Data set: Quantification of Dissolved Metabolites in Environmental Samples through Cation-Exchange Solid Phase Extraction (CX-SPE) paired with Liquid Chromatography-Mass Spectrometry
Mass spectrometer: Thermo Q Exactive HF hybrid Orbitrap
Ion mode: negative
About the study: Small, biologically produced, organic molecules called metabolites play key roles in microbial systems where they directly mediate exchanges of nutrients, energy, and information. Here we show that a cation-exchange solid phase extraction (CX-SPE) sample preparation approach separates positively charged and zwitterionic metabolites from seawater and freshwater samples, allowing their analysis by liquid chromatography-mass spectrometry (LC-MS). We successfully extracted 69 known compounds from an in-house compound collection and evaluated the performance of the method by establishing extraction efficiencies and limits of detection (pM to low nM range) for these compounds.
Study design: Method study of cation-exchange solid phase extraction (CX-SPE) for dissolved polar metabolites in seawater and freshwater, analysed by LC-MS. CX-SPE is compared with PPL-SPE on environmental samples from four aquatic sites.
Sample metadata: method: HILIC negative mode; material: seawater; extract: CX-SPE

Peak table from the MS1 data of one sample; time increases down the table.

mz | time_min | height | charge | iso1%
238.003 | 10.37 | 4.7e4 | - | -
61.010 | 10.37 | 4.2e4 | - | -
66.009 | 10.39 | 3.3e5 | - | -
76.003 | 10.39 | 1.0e5 | - | -
76.987 | 10.39 | 9.9e4 | - | -
94.004 | 10.39 | 9.4e4 | - | -
188.057 | 10.39 | 7.1e4 | - | -
202.499 | 10.39 | 4.6e4 | - | -
115.014 | 10.39 | 4.6e4 | - | -
137.046 | 10.39 | 4.6e4 | - | -
157.036 | 10.39 | 4.2e4 | - | -
198.954 | 10.39 | 4.2e4 | - | -
109.051 | 10.39 | 4.2e4 | - | -
90.009 | 10.42 | 2.5e5 | - | -
221.024 | 10.42 | 2.3e5 | - | -
108.019 | 10.42 | 1.8e5 | - | -
162.067 | 10.42 | 1.8e5 | - | -
122.002 | 10.42 | 1.7e5 | - | -
116.024 | 10.42 | 1.2e5 | - | -
89.013 | 10.42 | 9.4e4 | - | -
150.030 | 10.42 | 7.8e4 | - | -
196.064 | 10.42 | 6.6e4 | - | -
237.089 | 10.42 | 6.3e4 | - | -
117.020 | 10.42 | 6.1e4 | - | -
200.015 | 10.42 | 5.9e4 | - | -
63.991 | 10.42 | 5.6e4 | - | -
117.045 | 10.42 | 5.1e4 | - | -
232.084 | 10.42 | 5.0e4 | - | -
158.035 | 10.42 | 4.7e4 | - | -
227.105 | 10.42 | 4.5e4 | - | -
188.093 | 10.42 | 4.4e4 | - | -
135.019 | 10.42 | 4.3e4 | - | -
180.077 | 10.42 | 4.3e4 | - | -
245.013 | 10.43 | 7.4e4 | - | -
211.073 | 10.43 | 4.9e4 | - | -
149.082 | 10.43 | 4.3e4 | - | -
201.089 | 10.43 | 4.1e4 | - | -
128.034 | 10.48 | 6.9e4 | - | -
61.998 | 10.48 | 6.7e4 | - | -
157.086 | 10.48 | 5.0e4 | - | -
229.018 | 10.50 | 6.0e4 | - | -
114.004 | 10.50 | 4.9e4 | - | -
226.010 | 10.51 | 1.3e5 | - | -
162.981 | 10.51 | 5.4e4 | - | -
165.040 | 10.55 | 1.3e5 | - | -
61.017 | 10.55 | 6.2e4 | - | -
195.029 | 10.55 | 4.8e4 | - | -
223.003 | 10.56 | 9.8e4 | - | -
152.993 | 10.56 | 5.7e4 | - | -
61.002 | 10.58 | 9.5e4 | - | -
199.073 | 10.59 | 4.7e4 | - | -
227.080 | 10.59 | 4.6e4 | - | -
93.045 | 10.59 | 4.4e4 | - | -
196.064 | 10.61 | 5.6e4 | - | -
200.002 | 10.62 | 2.1e5 | - | -
155.058 | 10.64 | 3.5e5 | - | -
138.981 | 10.64 | 2.3e5 | - | -
114.935 | 10.64 | 1.3e5 | - | -
312.012 | 10.64 | 1.3e5 | - | -
286.962 | 10.64 | 5.2e4 | - | -
115.050 | 10.64 | 4.4e4 | - | -
92.049 | 10.66 | 1.4e5 | - | -
212.132 | 10.66 | 7.6e4 | - | -
125.899 | 10.67 | 7.3e4 | - | -
177.041 | 10.69 | 6.4e4 | - | -
76.987 | 10.69 | 6.1e4 | - | -
79.029 | 10.69 | 5.0e4 | - | -
191.507 | 10.69 | 4.1e4 | - | -
227.085 | 10.71 | 6.3e4 | - | -
61.996 | 10.72 | 3.6e5 | - | -
337.907 | 10.72 | 1.5e5 | - | -
92.927 | 10.72 | 4.2e4 | - | -
61.007 | 10.72 | 4.1e4 | - | -
155.009 | 10.74 | 1.9e5 | - | -
230.013 | 10.74 | 7.0e4 | - | -
143.070 | 10.74 | 6.9e4 | - | -
135.044 | 10.74 | 4.6e4 | - | -
212.017 | 10.75 | 6.2e4 | - | -
61.116 | 10.77 | 2.0e5 | - | -
211.276 | 10.77 | 6.2e4 | - | -
61.027 | 10.79 | 6.1e4 | - | -
94.996 | 10.80 | 5.9e4 | - | -
122.071 | 10.80 | 4.4e4 | - | -
255.100 | 10.80 | 4.3e4 | - | -
188.093 | 10.80 | 4.1e4 | - | -
155.946 | 10.82 | 2.0e5 | - | -
125.899 | 10.83 | 7.0e4 | - | -
176.082 | 10.83 | 4.3e4 | - | -
136.936 | 10.85 | 5.8e4 | - | -
285.990 | 10.85 | 4.9e4 | - | -
91.058 | 10.88 | 3.3e5 | - | -
88.039 | 10.88 | 9.1e4 | - | -
188.057 | 10.88 | 5.7e4 | - | -
61.017 | 10.90 | 7.4e4 | - | -
61.027 | 10.90 | 7.2e4 | - | -
229.069 | 10.90 | 6.0e4 | - | -
108.995 | 10.90 | 4.3e4 | - | -
227.082 | 10.91 | 5.3e4 | - | -
108.019 | 10.93 | 1.8e5 | - | -
94.029 | 10.93 | 1.4e5 | - | -
69.008 | 10.93 | 1.3e5 | - | -
143.034 | 10.93 | 1.1e5 | - | -
76.003 | 10.93 | 8.6e4 | - | -
116.006 | 10.93 | 6.2e4 | - | -
167.997 | 10.93 | 5.5e4 | - | -
147.067 | 10.95 | 1.9e5 | - | -
65.997 | 10.95 | 1.8e5 | - | -
138.066 | 10.95 | 1.6e5 | - | -
205.072 | 10.95 | 1.5e5 | - | -
185.045 | 10.95 | 8.6e4 | - | -
119.060 | 10.95 | 8.0e4 | - | -
151.062 | 10.95 | 5.1e4 | - | -
94.004 | 10.95 | 4.7e4 | - | -
172.070 | 10.95 | 4.4e4 | - | -
178.062 | 10.95 | 4.3e4 | - | -
114.935 | 10.96 | 1.2e5 | - | -
99.044 | 10.96 | 4.8e4 | - | -
71.013 | 10.98 | 2.6e5 | - | -
61.036 | 10.98 | 8.0e4 | - | -
184.991 | 10.99 | 6.3e4 | - | -
127.039 | 11.01 | 5.7e4 | - | -
400.869 | 11.01 | 4.1e4 | - | -
139.006 | 11.03 | 2.0e5 | - | -
207.992 | 11.03 | 9.7e4 | - | -
61.027 | 11.03 | 5.9e4 | - | -
151.985 | 11.03 | 5.1e4 | - | -
95.984 | 11.03 | 5.1e4 | - | -
94.962 | 11.03 | 5.1e4 | - | -
90.009 | 11.06 | 1.8e5 | - | -
184.020 | 11.06 | 1.6e5 | - | -
144.056 | 11.06 | 1.4e5 | - | -
172.062 | 11.06 | 1.2e5 | - | -
114.506 | 11.06 | 5.2e4 | - | -
176.082 | 11.06 | 4.6e4 | - | -
131.045 | 11.06 | 4.4e4 | - | -
193.073 | 11.06 | 4.2e4 | - | -
241.977 | 11.07 | 1.0e5 | - | -
225.089 | 11.07 | 7.7e4 | - | -
203.067 | 11.07 | 5.1e4 | - | -
242.997 | 11.07 | 4.1e4 | - | -
211.074 | 11.07 | 4.1e4 | - | -
138.019 | 11.09 | 1.7e5 | - | -
145.061 | 11.09 | 9.1e4 | - | -
126.019 | 11.09 | 5.5e4 | - | -
113.060 | 11.11 | 4.3e4 | - | -
137.986 | 11.12 | 1.1e5 | - | -
152.035 | 11.12 | 4.2e4 | - | -
313.931 | 11.14 | 8.4e4 | - | -
191.989 | 11.14 | 8.4e4 | - | -
227.086 | 11.14 | 4.4e4 | - | -
199.007 | 11.16 | 2.1e5 | - | -
200.002 | 11.16 | 1.6e5 | - | -
114.935 | 11.16 | 9.7e4 | - | -
141.961 | 11.16 | 6.3e4 | - | -
382.991 | 11.16 | 4.3e4 | - | -
117.928 | 11.16 | 4.1e4 | - | -
259.987 | 11.17 | 1.1e5 | - | -
203.489 | 11.17 | 7.1e4 | - | -
110.071 | 11.17 | 4.4e4 | - | -
183.008 | 11.19 | 7.2e4 | - | -
78.966 | 11.21 | 2.1e5 | - | -
212.017 | 11.21 | 6.8e4 | - | -
94.962 | 11.21 | 5.7e4 | - | -
227.081 | 11.21 | 4.2e4 | - | -
292.892 | 11.22 | 1.0e5 | - | -
200.986 | 11.22 | 7.3e4 | - | -
195.008 | 11.25 | 5.3e4 | - | -
215.997 | 11.29 | 3.1e5 | 1 | 9
114.935 | 11.30 | 1.0e5 | - | -
234.922 | 11.30 | 9.1e4 | - | -
233.924 | 11.32 | 1.3e5 | - | -
227.086 | 11.32 | 5.4e4 | - | -
61.027 | 11.32 | 4.9e4 | - | -
172.062 | 11.33 | 1.4e5 | - | -
200.002 | 11.33 | 9.8e4 | - | -
110.043 | 11.33 | 7.8e4 | - | -
137.986 | 11.33 | 7.4e4 | - | -
145.983 | 11.33 | 4.4e4 | - | -
88.987 | 11.33 | 4.3e4 | - | -
169.052 | 11.33 | 4.3e4 | - | -
176.057 | 11.33 | 4.3e4 | - | -
272.883 | 11.35 | 4.3e4 | - | -
196.054 | 11.37 | 4.9e4 | - | -
85.028 | 11.39 | 1.2e5 | - | -
257.013 | 11.39 | 1.1e5 | - | -
158.046 | 11.39 | 7.0e4 | - | -
122.071 | 11.39 | 4.1e4 | - | -
128.002 | 11.40 | 4.7e4 | - | -
110.035 | 11.45 | 2.9e5 | - | -
66.009 | 11.45 | 2.7e5 | - | -
61.001 | 11.45 | 2.5e5 | - | -
124.051 | 11.45 | 2.4e5 | - | -
108.019 | 11.45 | 1.7e5 | - | -
69.008 | 11.45 | 1.1e5 | - | -
76.003 | 11.45 | 7.5e4 | - | -
76.987 | 11.45 | 6.8e4 | - | -
151.062 | 11.45 | 6.7e4 | - | -
146.054 | 11.45 | 5.8e4 | - | -
135.019 | 11.45 | 5.5e4 | - | -
137.046 | 11.45 | 4.5e4 | - | -
148.062 | 11.45 | 4.5e4 | - | -
197.083 | 11.45 | 4.2e4 | - | -
139.031 | 11.48 | 5.9e4 | - | -
350.044 | 11.48 | 5.4e4 | - | -
373.023 | 11.50 | 1.5e5 | - | -
286.962 | 11.50 | 6.4e4 | - | -
267.073 | 11.50 | 6.4e4 | - | -
84.027 | 11.50 | 5.6e4 | - | -
245.012 | 11.50 | 5.5e4 | - | -
395.005 | 11.50 | 4.2e4 | - | -
195.992 | 11.52 | 1.2e5 | - | -
211.073 | 11.52 | 4.2e4 | - | -
93.008 | 11.53 | 1.5e5 | - | -
116.024 | 11.53 | 1.3e5 | - | -
210.078 | 11.53 | 8.4e4 | - | -
89.013 | 11.53 | 8.0e4 | - | -
193.073 | 11.53 | 4.5e4 | - | -
90.009 | 11.55 | 2.4e5 | - | -
173.045 | 11.55 | 1.8e5 | - | -
61.116 | 11.55 | 1.6e5 | - | -
142.040 | 11.55 | 6.1e4 | - | -
237.089 | 11.55 | 5.7e4 | - | -
199.073 | 11.55 | 4.4e4 | - | -
158.035 | 11.55 | 4.4e4 | - | -
104.034 | 11.56 | 1.4e5 | - | -
191.507 | 11.56 | 8.3e4 | - | -
225.993 | 11.56 | 8.0e4 | - | -
180.992 | 11.61 | 1.2e5 | - | -
198.078 | 11.63 | 1.8e5 | - | -
149.046 | 11.63 | 1.7e5 | - | -
123.019 | 11.63 | 8.0e4 | - | -
164.046 | 11.63 | 7.3e4 | - | -
115.029 | 11.63 | 4.4e4 | - | -
176.082 | 11.63 | 4.1e4 | - | -
61.017 | 11.70 | 7.3e4 | - | -
114.935 | 11.71 | 1.1e5 | - | -
98.966 | 11.71 | 4.2e4 | - | -
199.007 | 11.75 | 1.7e5 | - | -
200.002 | 11.75 | 1.4e5 | - | -
137.986 | 11.75 | 8.9e4 | - | -
117.928 | 11.75 | 7.6e4 | - | -
88.039 | 11.75 | 6.3e4 | - | -
61.004 | 11.75 | 5.3e4 | - | -
126.030 | 11.75 | 4.6e4 | - | -
84.990 | 11.76 | 4.6e4 | - | -
154.011 | 11.76 | 4.6e4 | - | -
74.024 | 11.78 | 1.9e5 | - | -
153.992 | 11.78 | 1.0e5 | - | -
114.935 | 11.78 | 9.9e4 | - | -
152.975 | 11.78 | 7.6e4 | - | -
61.027 | 11.78 | 5.8e4 | - | -
107.029 | 11.78 | 4.7e4 | - | -
94.962 | 11.80 | 4.8e4 | - | -
156.943 | 11.81 | 1.5e5 | - | -
310.902 | 11.83 | 1.3e5 | - | -
300.904 | 11.83 | 7.3e4 | - | -
212.133 | 11.83 | 6.0e4 | - | -
146.045 | 11.84 | 1.6e5 | - | -
237.049 | 11.86 | 6.6e4 | - | -
61.026 | 11.88 | 6.0e4 | - | -
161.045 | 11.89 | 2.0e5 | - | -
183.992 | 11.89 | 8.3e4 | - | -
267.073 | 11.89 | 4.6e4 | - | -
115.050 | 11.91 | 4.2e4 | - | -
128.034 | 11.93 | 8.3e4 | - | -
217.072 | 11.93 | 4.1e4 | - | -
119.946 | 11.94 | 6.4e4 | - | -
110.984 | 11.94 | 5.4e4 | - | -
216.922 | 11.94 | 5.1e4 | - | -
137.046 | 11.94 | 4.2e4 | - | -
66.009 | 11.96 | 2.1e5 | - | -
124.051 | 11.96 | 1.7e5 | - | -
138.066 | 11.96 | 1.3e5 | - | -
94.004 | 11.96 | 5.7e4 | - | -
78.958 | 11.96 | 5.0e4 | - | -
61.004 | 11.96 | 4.6e4 | - | -
207.992 | 11.99 | 4.3e4 | - | -
141.000 | 12.01 | 1.3e5 | - | -
153.981 | 12.01 | 5.2e4 | - | -
114.935 | 12.02 | 9.5e4 | - | -
341.109 | 12.02 | 8.8e4 | - | -
61.027 | 12.02 | 5.9e4 | - | -
256.915 | 12.02 | 5.4e4 | - | -
139.006 | 12.04 | 1.7e5 | - | -
120.994 | 12.04 | 7.6e4 | - | -
194.940 | 12.06 | 1.9e5 | - | -
243.100 | 12.06 | 6.2e4 | - | -
169.051 | 12.06 | 5.1e4 | - | -
203.093 | 12.06 | 5.1e4 | - | -
234.932 | 12.07 | 9.2e4 | - | -
174.961 | 12.09 | 9.1e4 | - | -
227.088 | 12.09 | 5.5e4 | - | -
322.886 | 12.11 | 8.7e4 | - | -
132.029 | 12.12 | 2.2e5 | - | -
138.981 | 12.12 | 4.9e4 | - | -
122.967 | 12.14 | 3.3e5 | - | -
212.132 | 12.14 | 6.7e4 | - | -
94.997 | 12.14 | 4.9e4 | - | -
417.976 | 12.14 | 4.2e4 | - | -
114.935 | 12.15 | 1.0e5 | - | -
182.971 | 12.15 | 4.6e4 | - | -
184.020 | 12.19 | 1.1e5 | - | -
101.046 | 12.19 | 8.1e4 | - | -
131.035 | 12.20 | 3.2e5 | - | -
108.019 | 12.20 | 1.5e5 | - | -
69.008 | 12.20 | 7.4e4 | - | -
142.040 | 12.20 | 5.7e4 | - | -
204.089 | 12.20 | 5.7e4 | - | -
61.027 | 12.20 | 5.4e4 | - | -
178.062 | 12.20 | 5.3e4 | - | -
94.963 | 12.20 | 5.3e4 | - | -
151.051 | 12.20 | 4.6e4 | - | -
141.030 | 12.20 | 4.4e4 | - | -
183.067 | 12.22 | 7.0e4 | - | -
196.063 | 12.22 | 5.7e4 | - | -
145.967 | 12.22 | 5.4e4 | - | -
61.004 | 12.22 | 5.0e4 | - | -
237.089 | 12.22 | 4.7e4 | - | -
199.062 | 12.22 | 4.5e4 | - | -
255.100 | 12.22 | 4.1e4 | - | -
199.018 | 12.24 | 2.4e5 | - | -
111.970 | 12.24 | 1.8e5 | - | -
125.899 | 12.24 | 6.4e4 | - | -
116.933 | 12.24 | 6.2e4 | - | -
377.983 | 12.25 | 6.7e4 | - | -
114.935 | 12.27 | 1.0e5 | - | -
212.016 | 12.27 | 5.8e4 | - | -
61.002 | 12.30 | 1.1e5 | - | -
137.002 | 12.32 | 5.2e4 | - | -
182.017 | 12.32 | 4.3e4 | - | -
137.024 | 12.33 | 9.6e4 | - | -
200.094 | 12.33 | 7.4e4 | - | -
115.039 | 12.35 | 1.0e5 | - | -
117.928 | 12.35 | 5.9e4 | - | -
194.906 | 12.37 | 2.3e5 | - | -
159.029 | 12.37 | 1.3e5 | - | -
199.007 | 12.37 | 8.6e4 | - | -
200.002 | 12.37 | 5.7e4 | - | -
61.027 | 12.37 | 5.4e4 | - | -
329.125 | 12.38 | 4.9e4 | - | -
114.935 | 12.41 | 9.7e4 | - | -
212.019 | 12.41 | 6.4e4 | - | -
134.864 | 12.41 | 5.9e4 | - | -
166.976 | 12.43 | 1.5e5 | - | -
383.988 | 12.43 | 8.4e4 | - | -
61.017 | 12.43 | 7.4e4 | - | -
342.000 | 12.43 | 5.2e4 | - | -
180.499 | 12.43 | 4.4e4 | - | -
125.899 | 12.45 | 7.6e4 | - | -
193.014 | 12.45 | 4.6e4 | - | -
189.040 | 12.50 | 6.5e4 | - | -
132.867 | 12.51 | 6.7e4 | - | -
113.023 | 12.51 | 5.3e4 | - | -
247.967 | 12.51 | 4.3e4 | - | -
196.062 | 12.51 | 4.3e4 | - | -
256.086 | 12.51 | 4.2e4 | - | -
122.035 | 12.53 | 2.1e5 | - | -
92.049 | 12.53 | 1.3e5 | - | -
141.000 | 12.53 | 1.2e5 | - | -
177.040 | 12.53 | 1.1e5 | - | -
61.001 | 12.58 | 2.6e5 | - | -
242.997 | 12.59 | 2.4e5 | - | -
227.002 | 12.61 | 9.1e4 | - | -
76.003 | 12.63 | 6.4e4 | - | -
399.155 | 12.64 | 6.9e4 | - | -
415.142 | 12.64 | 4.7e4 | - | -
375.132 | 12.66 | 3.3e5 | - | -
416.145 | 12.66 | 2.6e5 | - | -
587.060 | 12.66 | 4.6e4 | - | -
374.128 | 12.66 | 4.1e4 | - | -
391.123 | 12.67 | 1.3e5 | - | -
481.096 | 12.67 | 1.1e5 | - | -
202.018 | 12.67 | 5.4e4 | - | -
388.123 | 12.67 | 5.2e4 | - | -
114.935 | 12.69 | 1.0e5 | - | -
120.994 | 12.69 | 1.0e5 | - | -
355.154 | 12.69 | 8.2e4 | - | -
61.027 | 12.69 | 5.8e4 | - | -
136.991 | 12.69 | 4.2e4 | - | -
197.999 | 12.69 | 4.1e4 | - | -
397.114 | 12.71 | 9.3e4 | - | -
212.016 | 12.71 | 5.4e4 | - | -
255.100 | 12.71 | 4.8e4 | - | -
230.105 | 12.71 | 4.7e4 | - | -
135.030 | 12.71 | 4.1e4 | - | -
61.996 | 12.72 | 3.0e5 | - | -
503.078 | 12.72 | 5.8e4 | - | -
129.018 | 12.74 | 7.2e4 | - | -
61.027 | 12.74 | 6.0e4 | - | -
123.901 | 12.76 | 1.8e5 | - | -
139.006 | 12.76 | 1.4e5 | - | -
114.935 | 12.77 | 9.4e4 | - | -
175.024 | 12.79 | 9.7e4 | - | -
143.026 | 12.79 | 5.5e4 | - | -
348.870 | 12.79 | 4.8e4 | - | -
120.037 | 12.81 | 1.4e5 | - | -
102.027 | 12.82 | 1.3e5 | - | -
192.998 | 12.82 | 1.1e5 | - | -
226.994 | 12.82 | 7.2e4 | - | -
232.991 | 12.82 | 6.4e4 | - | -
